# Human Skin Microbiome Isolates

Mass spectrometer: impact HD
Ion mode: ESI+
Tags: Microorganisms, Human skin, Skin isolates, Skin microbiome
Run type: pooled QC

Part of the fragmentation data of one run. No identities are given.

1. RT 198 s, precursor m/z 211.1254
#mz | Relative intensity
70.0296 | 0.692
71.0333 | 0.069
72.0089 | 0.061
86.0641 | 0.225
92.9882 | 0.203
98.0294 | 0.600
98.9448 | 0.094
110.0302 | 0.070
114.0614 | 0.285
116.9828 | 0.068
122.9952 | 0.162
124.0836 | 0.058
125.0444 | 0.068
126.0523 | 0.054
127.0567 | 0.084
130.9764 | 0.094
134.9975 | 0.114
137.0456 | 0.066
138.1019 | 0.697
139.1051 | 0.083
153.0404 | 0.083
154.0493 | 1.000
155.0564 | 0.065
155.1297 | 0.132
166.1006 | 0.090
183.1279 | 0.309
194.0967 | 0.079
211.1257 | 0.628

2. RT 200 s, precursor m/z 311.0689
#mz | Relative intensity
92.0178 | 0.162
108.0149 | 0.419
109.0180 | 0.024
110.0307 | 0.020
127.0230 | 0.045
141.0278 | 0.048
154.0373 | 0.123
155.0446 | 0.074
155.9873 | 0.365
156.0528 | 1.000
156.9902 | 0.022
157.0246 | 0.026
157.0558 | 0.057
173.0359 | 0.104
218.0046 | 0.079
230.0624 | 0.059
245.0869 | 0.126
311.0687 | 0.134

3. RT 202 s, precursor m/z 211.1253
#mz | Relative intensity
70.0301 | 0.591
72.0107 | 0.182
82.9437 | 0.052
86.0635 | 0.190
94.0345 | 0.066
98.0290 | 0.627
112.0001 | 0.059
114.0619 | 0.272
122.9958 | 0.069
127.0585 | 0.114
130.9755 | 0.090
134.0335 | 0.111
134.9986 | 0.087
138.1013 | 0.688
148.9877 | 0.098
152.0448 | 0.063
153.0423 | 0.249
154.0492 | 1.000
155.0573 | 0.124
155.1309 | 0.087
166.0997 | 0.059
167.1008 | 0.060
169.0538 | 0.062
183.1303 | 0.302
194.0938 | 0.081
211.1255 | 0.742

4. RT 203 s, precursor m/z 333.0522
#mz | Relative intensity
86.0648 | 0.052
130.9738 | 0.120
148.9905 | 0.044
156.0550 | 0.058
160.0302 | 0.032
177.0304 | 0.091
198.9425 | 0.034
239.9831 | 0.047
259.0726 | 0.053
333.0512 | 1.000

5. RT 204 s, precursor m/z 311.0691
#mz | Relative intensity
92.0176 | 0.175
93.0235 | 0.021
108.0147 | 0.458
109.0178 | 0.031
110.0308 | 0.029
127.0234 | 0.037
141.0275 | 0.055
154.0367 | 0.136
155.0443 | 0.071
155.9875 | 0.344
156.0527 | 1.000
157.0253 | 0.027
157.0558 | 0.064
173.0360 | 0.120
218.0039 | 0.067
230.0617 | 0.058
245.0864 | 0.113
311.0680 | 0.121

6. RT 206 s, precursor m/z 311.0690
#mz | Relative intensity
65.0027 | 0.024
92.0180 | 0.139
108.0148 | 0.463
109.0196 | 0.026
110.0306 | 0.025
127.0233 | 0.034
130.9758 | 0.028
141.0281 | 0.036
154.0367 | 0.123
155.0442 | 0.073
155.9874 | 0.334
156.0528 | 1.000
156.9911 | 0.026
157.0242 | 0.021
157.0554 | 0.060
173.0360 | 0.101
218.0037 | 0.050
230.0637 | 0.048
238.0702 | 0.031
245.0871 | 0.106
311.0672 | 0.093

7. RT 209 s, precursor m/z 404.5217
#mz | Relative intensity
116.9366 | 0.363
130.9738 | 0.442
133.9452 | 0.154
148.9863 | 0.685
152.9520 | 0.140
164.9621 | 1.000
167.0008 | 0.256
187.0064 | 0.152
209.0202 | 0.148
211.1264 | 0.182
317.1271 | 0.150
329.1316 | 0.179
366.0900 | 0.217
393.9628 | 0.335

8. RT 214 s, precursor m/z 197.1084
#mz | Relative intensity
70.0303 | 0.822
71.0337 | 0.075
72.0471 | 0.123
91.0235 | 0.093
92.9881 | 0.104
98.0297 | 0.607
98.9450 | 0.432
99.0319 | 0.083
100.0449 | 0.103
109.0463 | 0.083
110.0412 | 0.076
111.9978 | 0.170
116.9582 | 0.172
120.9816 | 0.097
124.0847 | 0.297
124.9920 | 0.183
132.9321 | 0.254
134.9706 | 0.118
136.9938 | 0.125
141.1129 | 0.222
148.9861 | 0.094
150.9431 | 0.146
153.0408 | 0.138
154.0499 | 1.000
155.0058 | 0.098
155.0525 | 0.108
169.1092 | 0.252
197.1081 | 0.400

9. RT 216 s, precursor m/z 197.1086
#mz | Relative intensity
70.0294 | 1.000
72.0466 | 0.275
80.9585 | 0.062
92.9890 | 0.088
98.0288 | 0.724
98.9447 | 0.513
100.0449 | 0.084
100.9624 | 0.068
106.9798 | 0.069
110.0411 | 0.079
111.9984 | 0.099
114.9210 | 0.070
116.9574 | 0.154
124.0843 | 0.375
124.9914 | 0.112
130.9743 | 0.053
132.9319 | 0.280
134.9718 | 0.106
141.1132 | 0.076
148.9867 | 0.055
150.9446 | 0.182
152.0811 | 0.063
153.0404 | 0.228
154.0493 | 0.816
155.0068 | 0.097
169.1112 | 0.354
195.0930 | 0.064
197.1087 | 0.298

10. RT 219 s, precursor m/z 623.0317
#mz | Relative intensity
269.9230 | 0.049
287.9344 | 0.043
289.9299 | 0.075
290.9154 | 0.048
291.9252 | 0.042
311.9345 | 0.041
329.9477 | 0.042
331.9432 | 0.140
333.9391 | 0.043
351.9503 | 0.091
352.9352 | 0.035
353.9470 | 0.045
373.9558 | 0.043
393.9631 | 0.253
395.9582 | 0.044
413.9699 | 0.162
415.9654 | 0.130
455.9826 | 0.201
457.9785 | 0.070
475.9890 | 0.227
477.9850 | 0.386
478.9827 | 0.041
540.0035 | 0.979
541.0070 | 0.106
558.0150 | 0.324
623.0317 | 1.000

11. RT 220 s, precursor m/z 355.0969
#mz | Relative intensity
92.0167 | 0.066
108.0147 | 0.068
130.9746 | 0.069
143.0351 | 0.073
151.0114 | 0.100
155.9865 | 0.177
159.0563 | 0.173
161.0481 | 0.110
167.0039 | 0.190
168.0550 | 0.175
174.0796 | 0.106
186.0459 | 0.397
187.0534 | 0.157
200.0620 | 0.283
212.0484 | 0.081
225.0581 | 0.182
227.0755 | 0.091
229.0553 | 0.167
242.0748 | 0.163
243.0719 | 0.542
244.0795 | 0.432
248.0190 | 0.083
257.0864 | 0.460
258.0865 | 0.064
259.1028 | 1.000
305.0572 | 0.952
306.0616 | 0.150
353.1462 | 0.064

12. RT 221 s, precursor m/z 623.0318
#mz | Relative intensity
125.9643 | 0.043
269.9228 | 0.047
287.9342 | 0.042
289.9298 | 0.086
290.9148 | 0.049
291.9255 | 0.040
309.9403 | 0.038
311.9357 | 0.039
329.9469 | 0.047
331.9436 | 0.154
333.9388 | 0.044
351.9504 | 0.100
353.9459 | 0.053
373.9569 | 0.044
393.9633 | 0.249
395.9603 | 0.043
413.9697 | 0.165
415.9658 | 0.137
455.9820 | 0.208
457.9789 | 0.064
475.9893 | 0.233
477.9850 | 0.379
478.9806 | 0.044
540.0040 | 0.983
541.0059 | 0.111
558.0150 | 0.332
559.0183 | 0.040
623.0317 | 1.000

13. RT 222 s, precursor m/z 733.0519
#mz | Relative intensity
100.9609 | 0.032
112.9612 | 0.026
115.0079 | 0.052
127.0584 | 0.021
130.9745 | 0.433
131.9791 | 0.022
143.0541 | 0.023
148.9878 | 0.310
150.9845 | 0.037
167.0005 | 0.196
168.9965 | 0.035
376.6924 | 0.025
377.0075 | 0.481
378.0083 | 0.023
386.0121 | 0.094
397.0196 | 0.061
602.0203 | 0.128
603.0264 | 0.039
622.0286 | 1.000
623.0295 | 0.180
624.0452 | 0.030
641.0054 | 0.030
644.0098 | 0.417
645.0082 | 0.038
697.9861 | 0.044

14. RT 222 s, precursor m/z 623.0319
#mz | Relative intensity
125.9644 | 0.037
269.9225 | 0.050
287.9347 | 0.041
289.9304 | 0.083
290.9140 | 0.049
291.9261 | 0.049
309.9392 | 0.035
311.9349 | 0.036
329.9467 | 0.039
331.9431 | 0.145
333.9381 | 0.041
351.9508 | 0.103
352.9355 | 0.040
353.9459 | 0.051
373.9566 | 0.049
393.9634 | 0.254
395.9584 | 0.044
413.9696 | 0.150
415.9663 | 0.149
455.9829 | 0.205
457.9776 | 0.066
475.9887 | 0.230
477.9846 | 0.394
478.9849 | 0.040
540.0035 | 1.000
541.0056 | 0.110
558.0147 | 0.324
623.0315 | 0.938

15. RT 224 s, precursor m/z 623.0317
#mz | Relative intensity
269.9232 | 0.046
287.9346 | 0.037
289.9307 | 0.071
290.9144 | 0.052
291.9253 | 0.039
329.9474 | 0.043
331.9435 | 0.126
333.9390 | 0.038
351.9501 | 0.087
353.9454 | 0.047
373.9568 | 0.040
393.9631 | 0.224
395.9585 | 0.041
413.9705 | 0.151
415.9660 | 0.130
455.9826 | 0.203
457.9784 | 0.067
475.9899 | 0.233
477.9847 | 0.375
478.9835 | 0.039
540.0037 | 0.935
541.0060 | 0.102
558.0140 | 0.324
559.0159 | 0.038
623.0316 | 1.000

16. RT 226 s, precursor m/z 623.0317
#mz | Relative intensity
269.9229 | 0.038
287.9334 | 0.040
289.9287 | 0.063
290.9142 | 0.037
291.9257 | 0.036
331.9429 | 0.119
351.9500 | 0.080
353.9453 | 0.041
373.9560 | 0.039
393.9629 | 0.208
395.9606 | 0.036
413.9694 | 0.128
415.9649 | 0.126
455.9820 | 0.191
457.9786 | 0.053
475.9893 | 0.213
477.9845 | 0.348
478.9822 | 0.043
540.0034 | 0.930
541.0054 | 0.097
558.0147 | 0.296
559.0169 | 0.037
623.0319 | 1.000

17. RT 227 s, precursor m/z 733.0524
#mz | Relative intensity
112.9617 | 0.027
116.9581 | 0.020
130.9753 | 0.454
131.9754 | 0.020
134.9691 | 0.029
148.9876 | 0.339
150.9852 | 0.038
166.9998 | 0.118
168.9953 | 0.039
171.0540 | 0.025
223.0325 | 0.034
278.1748 | 0.211
279.1780 | 0.038
347.9958 | 0.028
376.6855 | 0.020
376.7193 | 0.025
377.0086 | 0.488
386.0140 | 0.136
397.0204 | 0.064
602.0202 | 0.097
603.0279 | 0.037
622.0287 | 1.000
623.0258 | 0.160
641.0088 | 0.021
641.5135 | 0.032
644.0099 | 0.147
645.0270 | 0.024
697.9941 | 0.026

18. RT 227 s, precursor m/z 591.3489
#mz | Relative intensity
105.0398 | 0.025
117.0414 | 0.037
191.0659 | 0.022
233.1152 | 0.165
234.1182 | 0.037
278.1760 | 1.000
279.1793 | 0.210

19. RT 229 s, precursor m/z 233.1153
#mz | Relative intensity
91.0222 | 0.437
103.0233 | 0.093
105.0398 | 0.288
115.0249 | 0.165
117.0416 | 0.356
129.0431 | 0.162
141.0433 | 0.142
153.0460 | 0.081
155.0611 | 0.210
178.0560 | 0.367
179.0625 | 0.125
189.0474 | 0.078
190.0573 | 0.187
191.0649 | 0.893
192.0707 | 0.237
193.0789 | 0.057
202.0579 | 0.183
203.0659 | 1.000
204.0732 | 0.646
205.0813 | 0.549
206.0845 | 0.064
215.0678 | 0.101
216.0764 | 0.090
217.0824 | 0.481
218.0901 | 0.975
219.0936 | 0.146
231.0998 | 0.053
233.1148 | 0.464

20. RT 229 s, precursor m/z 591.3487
#mz | Relative intensity
105.0396 | 0.029
117.0415 | 0.032
191.0645 | 0.027
233.1151 | 0.170
234.1196 | 0.040
278.1762 | 1.000
279.1798 | 0.195

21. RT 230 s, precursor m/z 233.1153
#mz | Relative intensity
91.0226 | 0.411
103.0242 | 0.086
105.0403 | 0.245
115.0252 | 0.153
117.0411 | 0.235
128.0349 | 0.084
129.0428 | 0.172
141.0436 | 0.102
154.0524 | 0.052
155.0624 | 0.265
165.0470 | 0.054
178.0561 | 0.338
179.0630 | 0.130
189.0498 | 0.077
190.0584 | 0.136
191.0649 | 0.739
192.0704 | 0.178
202.0587 | 0.162
203.0655 | 0.938
204.0735 | 0.641
205.0806 | 0.443
206.0858 | 0.069
215.0667 | 0.088
216.0750 | 0.100
217.0831 | 0.475
218.0901 | 1.000
219.0938 | 0.122
233.1144 | 0.517

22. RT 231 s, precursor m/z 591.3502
#mz | Relative intensity
105.0397 | 0.034
117.0410 | 0.026
130.9740 | 0.033
150.9814 | 0.038
191.0640 | 0.030
233.1154 | 0.208
234.1189 | 0.028
278.1763 | 1.000
279.1802 | 0.285

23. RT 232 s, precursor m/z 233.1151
#mz | Relative intensity
91.0219 | 0.455
98.9457 | 0.066
103.0232 | 0.121
105.0397 | 0.278
115.0247 | 0.121
117.0423 | 0.275
120.0518 | 0.078
128.0329 | 0.103
129.0437 | 0.129
130.9749 | 0.128
141.0453 | 0.104
153.0444 | 0.075
155.0612 | 0.208
178.0570 | 0.359
179.0634 | 0.118
190.0572 | 0.158
191.0650 | 0.583
192.0691 | 0.187
202.0578 | 0.271
203.0657 | 0.961
204.0722 | 0.466
205.0802 | 0.380
206.0846 | 0.090
215.0642 | 0.085
217.0820 | 0.431
218.0903 | 1.000
219.0924 | 0.106
233.1139 | 0.257

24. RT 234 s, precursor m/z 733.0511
#mz | Relative intensity
112.9630 | 0.022
115.0089 | 0.029
129.0738 | 0.020
130.9742 | 0.406
148.9873 | 0.304
150.9838 | 0.051
166.9991 | 0.183
168.9963 | 0.034
197.1096 | 0.022
223.0294 | 0.023
377.0070 | 0.493
378.0066 | 0.037
386.0155 | 0.107
397.0233 | 0.060
602.0211 | 0.093
622.0287 | 1.000
623.0350 | 0.110
624.0276 | 0.025
640.9975 | 0.043
642.0142 | 0.020
644.0112 | 0.356
645.0157 | 0.049
677.9900 | 0.033

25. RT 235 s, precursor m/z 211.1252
#mz | Relative intensity
70.0291 | 0.562
72.0088 | 0.150
86.0634 | 0.159
92.9892 | 0.048
98.0294 | 0.551
98.9431 | 0.076
111.9974 | 0.174
114.0629 | 0.284
115.0669 | 0.047
121.0066 | 0.066
126.0498 | 0.057
130.9735 | 0.104
138.1018 | 0.688
139.1041 | 0.092
140.1173 | 0.108
148.9864 | 0.069
153.0421 | 0.155
154.0493 | 1.000
155.0529 | 0.102
155.1271 | 0.152
165.1162 | 0.067
166.0995 | 0.065
166.9985 | 0.050
183.1279 | 0.281
185.1367 | 0.066
194.0960 | 0.081
197.1058 | 0.060
211.1254 | 0.565

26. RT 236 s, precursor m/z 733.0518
#mz | Relative intensity
100.9585 | 0.027
112.9628 | 0.021
115.0092 | 0.044
129.0728 | 0.034
130.9749 | 0.393
134.9703 | 0.023
148.9871 | 0.343
150.9834 | 0.028
166.9999 | 0.175
168.9953 | 0.029
169.0746 | 0.022
223.0309 | 0.035
224.0341 | 0.025
377.0078 | 0.414
378.0065 | 0.024
386.0120 | 0.089
387.0212 | 0.023
397.0204 | 0.054
539.9998 | 0.020
602.0277 | 0.070
622.0290 | 1.000
623.0270 | 0.104
624.0344 | 0.038
641.0078 | 0.035
644.0104 | 0.355
645.0092 | 0.050
677.9960 | 0.021
679.9767 | 0.021

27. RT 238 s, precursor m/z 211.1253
#mz | Relative intensity
70.0298 | 0.685
72.0089 | 0.152
86.0637 | 0.287
92.9895 | 0.102
98.0288 | 1.000
98.0667 | 0.066
98.9460 | 0.064
100.0437 | 0.056
111.9999 | 0.169
112.9629 | 0.134
114.0614 | 0.357
122.9976 | 0.054
126.0145 | 0.088
130.9741 | 0.216
134.9962 | 0.115
137.0441 | 0.073
138.1009 | 0.840
148.9853 | 0.117
153.0425 | 0.138
154.0482 | 0.935
155.0529 | 0.053
155.1329 | 0.114
166.1011 | 0.139
167.0001 | 0.058
169.1125 | 0.060
183.1306 | 0.247
211.1253 | 0.719

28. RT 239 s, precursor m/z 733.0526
#mz | Relative intensity
112.9620 | 0.044
115.0079 | 0.055
120.0525 | 0.021
130.9751 | 0.418
131.9811 | 0.032
148.9887 | 0.268
150.9834 | 0.078
167.0004 | 0.121
185.0120 | 0.020
187.0040 | 0.021
211.1245 | 0.025
376.6933 | 0.030
377.0069 | 0.579
378.0063 | 0.051
386.0129 | 0.153
397.0201 | 0.082
421.7079 | 0.021
540.0078 | 0.021
582.0106 | 0.028
602.0198 | 0.132
622.0286 | 1.000
623.0322 | 0.181
624.0326 | 0.043
636.3262 | 0.020
641.0057 | 0.046
644.0101 | 0.509
645.0176 | 0.094
697.9865 | 0.032

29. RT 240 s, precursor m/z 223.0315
#mz | Relative intensity
111.9983 | 0.047
130.9745 | 0.147
132.9852 | 0.065
148.9884 | 0.164
151.0007 | 0.080
167.0024 | 0.052
169.0112 | 0.120
178.9400 | 0.037
190.9808 | 0.710
191.9801 | 0.085
192.9745 | 0.065
196.9561 | 0.084
207.0139 | 0.687
208.0131 | 0.092
208.9922 | 1.000
209.9953 | 0.206
210.9909 | 0.052
214.9651 | 0.052

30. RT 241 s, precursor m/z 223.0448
#mz | Relative intensity
73.0113 | 0.029
91.0259 | 0.020
118.9692 | 0.025
130.9765 | 0.034
132.9858 | 0.030
150.9998 | 0.077
169.0123 | 0.099
170.9898 | 0.026
189.0026 | 0.033
190.9806 | 0.632
191.9809 | 0.084
192.9789 | 0.053
194.9760 | 0.030
196.9560 | 0.047
198.9670 | 0.027
207.0132 | 0.657
208.0140 | 0.079
208.9929 | 1.000
209.9933 | 0.152
210.9903 | 0.072
212.9898 | 0.037
214.9693 | 0.050

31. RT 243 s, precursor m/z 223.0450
#mz | Relative intensity
73.0115 | 0.068
91.0263 | 0.027
118.9681 | 0.025
130.9761 | 0.031
132.9857 | 0.039
136.9821 | 0.024
150.9989 | 0.064
162.9471 | 0.024
164.9645 | 0.032
169.0121 | 0.090
180.9582 | 0.027
188.9991 | 0.030
190.9804 | 0.518
191.9798 | 0.101
192.9773 | 0.047
194.9749 | 0.036
196.9549 | 0.071
207.0130 | 0.475
208.0137 | 0.100
208.9924 | 1.000
209.9935 | 0.125
210.9891 | 0.070
214.9664 | 0.041

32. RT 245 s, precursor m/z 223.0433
#mz | Relative intensity
73.0118 | 0.057
82.9480 | 0.057
91.0238 | 0.063
112.9628 | 0.127
130.9747 | 0.141
148.9875 | 0.137
150.9987 | 0.116
152.9789 | 0.068
190.9812 | 0.561
191.9796 | 0.109
192.9788 | 0.095
196.9518 | 0.071
207.0127 | 0.539
208.0179 | 0.144
208.9919 | 1.000
209.9928 | 0.153
210.1048 | 0.084
210.9919 | 0.084
214.9688 | 0.124

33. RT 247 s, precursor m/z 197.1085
#mz | Relative intensity
70.0297 | 0.700
71.9181 | 0.063
72.0461 | 0.122
72.9025 | 0.083
98.0293 | 0.406
98.9437 | 0.437
100.0434 | 0.057
106.9793 | 0.085
111.9966 | 0.062
116.9575 | 0.094
124.0847 | 0.460
124.9918 | 0.120
126.0515 | 0.073
127.0589 | 0.047
130.9718 | 0.069
133.0475 | 0.048
134.9674 | 0.057
137.0449 | 0.085
141.1126 | 0.055
148.9882 | 0.050
150.9446 | 0.191
153.0418 | 0.191
154.0492 | 1.000
155.0545 | 0.074
169.1100 | 0.259
170.1181 | 0.056
195.0947 | 0.099
197.1066 | 0.279

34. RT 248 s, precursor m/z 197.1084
#mz | Relative intensity
70.0294 | 0.512
72.9019 | 0.102
98.0289 | 0.602
98.9434 | 0.181
100.0460 | 0.127
111.9974 | 0.086
112.0862 | 0.086
112.9620 | 0.055
116.9557 | 0.094
122.9868 | 0.069
124.0843 | 0.587
127.0606 | 0.098
130.9756 | 0.116
132.9307 | 0.140
137.0479 | 0.087
141.1144 | 0.148
143.0042 | 0.075
150.9460 | 0.182
152.0813 | 0.072
153.0412 | 0.167
154.0489 | 1.000
155.0538 | 0.127
169.1115 | 0.258
170.1129 | 0.062
195.0921 | 0.069
197.1082 | 0.355

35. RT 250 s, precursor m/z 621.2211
#mz | Relative intensity
322.0934 | 1.000
323.0964 | 0.199
324.0992 | 0.027
331.9427 | 0.031
351.9494 | 0.021
393.9623 | 0.057
413.9697 | 0.036
415.9652 | 0.034
455.9815 | 0.048
475.9887 | 0.061
477.9843 | 0.104
540.0030 | 0.264
541.0044 | 0.030
558.0136 | 0.080

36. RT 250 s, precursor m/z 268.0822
#mz | Relative intensity
130.9752 | 0.029
156.0564 | 0.038
184.0907 | 1.000
185.0942 | 0.116
196.0910 | 0.031
212.0877 | 0.638
213.0918 | 0.089
240.0833 | 0.028
268.0821 | 0.949

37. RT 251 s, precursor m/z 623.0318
#mz | Relative intensity
289.9298 | 0.027
322.0940 | 1.000
323.0970 | 0.177
324.0993 | 0.023
331.9436 | 0.040
351.9510 | 0.028
393.9629 | 0.074
413.9702 | 0.053
415.9661 | 0.046
455.9822 | 0.067
457.9789 | 0.022
475.9894 | 0.078
477.9855 | 0.129
540.0040 | 0.334
541.0063 | 0.036
558.0145 | 0.110
623.0316 | 0.362

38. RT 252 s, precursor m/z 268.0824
#mz | Relative intensity
156.0558 | 0.028
184.0908 | 1.000
185.0940 | 0.106
196.0907 | 0.032
212.0882 | 0.640
213.0916 | 0.086
240.0822 | 0.026
268.0818 | 0.957

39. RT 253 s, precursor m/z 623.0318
#mz | Relative intensity
269.9228 | 0.041
289.9303 | 0.063
290.9136 | 0.039
291.9250 | 0.035
322.0940 | 0.435
323.0971 | 0.076
331.9431 | 0.104
351.9507 | 0.081
353.9464 | 0.039
373.9554 | 0.038
393.9633 | 0.218
395.9586 | 0.038
413.9697 | 0.121
415.9670 | 0.124
455.9818 | 0.177
457.9784 | 0.057
475.9896 | 0.203
477.9846 | 0.345
478.9834 | 0.044
540.0037 | 0.961
541.0063 | 0.101
558.0144 | 0.301
559.0173 | 0.037
623.0314 | 1.000

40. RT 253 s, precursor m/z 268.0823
#mz | Relative intensity
81.0358 | 0.038
108.0170 | 0.032
130.9753 | 0.206
148.9863 | 0.141
154.0421 | 0.040
156.0541 | 0.050
166.9979 | 0.055
168.0567 | 0.045
176.9858 | 0.054
184.0909 | 1.000
185.0137 | 0.040
185.0949 | 0.100
195.0000 | 0.042
212.0885 | 0.569
213.0896 | 0.130
268.0822 | 0.965

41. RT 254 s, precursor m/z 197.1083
#mz | Relative intensity
70.0294 | 0.575
72.0442 | 0.078
98.0289 | 0.662
98.9451 | 0.204
99.0335 | 0.089
100.0453 | 0.145
102.9390 | 0.055
111.9964 | 0.122
116.9564 | 0.120
124.0838 | 0.318
125.0391 | 0.060
125.0882 | 0.056
126.0508 | 0.098
130.9772 | 0.063
132.9315 | 0.150
136.9928 | 0.074
141.1127 | 0.155
150.9461 | 0.126
152.0812 | 0.069
153.0421 | 0.273
153.0824 | 0.064
154.0492 | 1.000
166.9973 | 0.059
169.1104 | 0.243
180.0832 | 0.058
184.0905 | 0.072
195.0928 | 0.117
197.1068 | 0.436

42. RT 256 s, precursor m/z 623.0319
#mz | Relative intensity
125.9643 | 0.039
269.9235 | 0.054
287.9347 | 0.046
289.9301 | 0.081
290.9142 | 0.046
291.9265 | 0.054
309.9406 | 0.036
311.9357 | 0.042
329.9478 | 0.048
331.9435 | 0.131
333.9382 | 0.036
351.9509 | 0.093
353.9471 | 0.044
373.9561 | 0.047
393.9632 | 0.256
395.9590 | 0.045
413.9706 | 0.152
415.9658 | 0.132
455.9826 | 0.208
457.9792 | 0.071
475.9894 | 0.243
477.9854 | 0.395
478.9841 | 0.040
540.0042 | 0.994
541.0076 | 0.125
558.0148 | 0.326
559.0188 | 0.035
623.0318 | 1.000

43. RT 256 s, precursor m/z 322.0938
#mz | Relative intensity
112.9590 | 0.036
130.9742 | 0.138
148.9865 | 0.101
167.0007 | 0.065
211.1235 | 0.038
320.0778 | 0.055
322.0924 | 1.000

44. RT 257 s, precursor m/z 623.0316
#mz | Relative intensity
125.9646 | 0.036
269.9225 | 0.050
287.9331 | 0.045
289.9299 | 0.075
290.9153 | 0.043
291.9248 | 0.044
311.9360 | 0.048
329.9474 | 0.045
331.9429 | 0.129
333.9400 | 0.042
351.9501 | 0.091
353.9468 | 0.049
373.9552 | 0.043
393.9633 | 0.251
395.9588 | 0.041
413.9702 | 0.152
415.9664 | 0.142
455.9820 | 0.201
457.9784 | 0.068
475.9889 | 0.238
477.9845 | 0.395
478.9830 | 0.045
540.0034 | 0.972
541.0062 | 0.106
558.0148 | 0.320
623.0311 | 1.000

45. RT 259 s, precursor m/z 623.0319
#mz | Relative intensity
125.9646 | 0.043
269.9221 | 0.052
287.9340 | 0.049
289.9302 | 0.073
290.9143 | 0.051
291.9251 | 0.045
311.9363 | 0.046
329.9483 | 0.047
331.9436 | 0.137
333.9389 | 0.050
351.9506 | 0.091
352.9354 | 0.038
353.9456 | 0.047
373.9557 | 0.048
393.9632 | 0.258
395.9582 | 0.044
413.9702 | 0.155
415.9661 | 0.141
455.9825 | 0.209
457.9776 | 0.067
475.9898 | 0.244
477.9850 | 0.390
478.9840 | 0.042
540.0034 | 1.000
541.0060 | 0.113
558.0149 | 0.314
559.0164 | 0.036
623.0314 | 0.972

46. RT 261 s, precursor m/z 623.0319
#mz | Relative intensity
125.9640 | 0.047
269.9233 | 0.040
287.9343 | 0.055
289.9306 | 0.071
290.9143 | 0.053
291.9264 | 0.043
311.9362 | 0.041
329.9483 | 0.039
331.9434 | 0.155
333.9395 | 0.044
351.9505 | 0.110
352.9352 | 0.037
353.9453 | 0.052
373.9550 | 0.045
393.9628 | 0.257
395.9596 | 0.048
413.9698 | 0.171
415.9661 | 0.144
455.9823 | 0.218
457.9784 | 0.069
475.9894 | 0.267
477.9850 | 0.394
478.9852 | 0.041
540.0036 | 1.000
541.0057 | 0.121
558.0153 | 0.356
623.0316 | 0.999

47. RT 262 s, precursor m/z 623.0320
#mz | Relative intensity
125.9641 | 0.039
269.9218 | 0.056
274.9177 | 0.036
287.9346 | 0.046
289.9304 | 0.075
290.9146 | 0.052
291.9261 | 0.043
309.9399 | 0.037
329.9482 | 0.042
331.9430 | 0.127
333.9383 | 0.036
351.9503 | 0.093
353.9465 | 0.052
373.9559 | 0.048
393.9633 | 0.253
395.9588 | 0.044
413.9700 | 0.154
415.9650 | 0.133
455.9818 | 0.205
457.9778 | 0.058
475.9885 | 0.247
477.9852 | 0.379
478.9819 | 0.045
540.0036 | 0.978
541.0051 | 0.104
558.0148 | 0.338
559.0178 | 0.036
623.0320 | 1.000

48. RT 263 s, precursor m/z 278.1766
#mz | Relative intensity
84.0478 | 0.054
91.0226 | 0.533
105.0395 | 0.446
106.0429 | 0.061
115.0252 | 0.130
117.0410 | 0.763
129.0425 | 0.157
148.9974 | 0.082
153.0449 | 0.047
155.0611 | 0.362
165.0473 | 0.066
178.0554 | 0.207
179.0640 | 0.390
180.0655 | 0.084
191.0645 | 1.000
192.0728 | 0.271
193.0803 | 0.059
203.0657 | 0.339
204.0719 | 0.294
205.0812 | 0.607
206.0849 | 0.097
207.0884 | 0.079
217.0839 | 0.114
218.0905 | 0.710
219.0897 | 0.060
233.1165 | 0.522
234.1169 | 0.134
278.1754 | 0.383

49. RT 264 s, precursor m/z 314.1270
#mz | Relative intensity
184.0912 | 0.053
212.0887 | 0.117
268.0826 | 1.000
269.0861 | 0.160
286.0945 | 0.052

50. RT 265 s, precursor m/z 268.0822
#mz | Relative intensity
156.0570 | 0.030
184.0910 | 0.813
185.0946 | 0.100
196.0917 | 0.030
212.0885 | 0.621
213.0915 | 0.075
240.0851 | 0.022
268.0824 | 1.000

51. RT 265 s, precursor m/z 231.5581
#mz | Relative intensity
98.9445 | 0.258
122.9952 | 0.197
130.9746 | 1.000
146.9480 | 0.199
148.9877 | 0.747
164.9616 | 0.611
181.0760 | 0.261
184.0912 | 0.737
212.0895 | 0.877
